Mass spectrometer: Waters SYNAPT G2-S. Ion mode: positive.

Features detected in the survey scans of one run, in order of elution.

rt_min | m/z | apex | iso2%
2.14 | 185.884 | 1.2e2 | -
2.14 | 260.876 | 9.1e1 | -
2.15 | 161.006 | 1.9e2 | -
2.15 | 80.941 | 1.6e2 | -
2.15 | 242.872 | 1.4e2 | -
2.16 | 130.002 | 2.3e2 | -
2.16 | 262.845 | 2.2e2 | -
2.16 | 201.877 | 2.2e2 | -
2.16 | 145.924 | 1.8e2 | -
2.16 | 268.902 | 1.6e2 | -
2.16 | 92.962 | 1.5e2 | -
2.18 | 117.929 | 4.9e2 | -
2.18 | 131.924 | 3.4e2 | -
2.18 | 149.015 | 2.5e2 | -
2.18 | 95.970 | 2.1e2 | -
2.18 | 114.964 | 1.8e2 | -
2.18 | 140.062 | 1.2e2 | -
2.18 | 363.771 | 1.1e2 | -
2.18 | 145.947 | 8.2e1 | -
2.19 | 214.907 | 3.5e2 | -
2.19 | 295.825 | 2.2e2 | -
2.19 | 169.898 | 1.9e2 | -
2.19 | 161.089 | 1.7e2 | -
2.19 | 71.926 | 1.4e2 | -
2.19 | 152.051 | 1.2e2 | -
2.19 | 196.901 | 1.1e2 | -
2.21 | 136.056 | 3.9e2 | -
2.21 | 115.959 | 1.9e2 | -
2.21 | 88.978 | 1.6e2 | -
2.21 | 125.980 | 1.3e2 | -
2.21 | 231.884 | 8.0e1 | -
2.22 | 104.004 | 4.1e2 | -
2.22 | 114.957 | 2.6e2 | -
2.22 | 185.916 | 2.5e2 | -
2.22 | 280.858 | 1.2e2 | -
2.22 | 189.924 | 8.7e1 | -
2.22 | 102.088 | 7.6e1 | -
2.24 | 140.955 | 2.4e2 | -
2.24 | 98.980 | 1.9e2 | -
2.24 | 121.966 | 1.9e2 | -
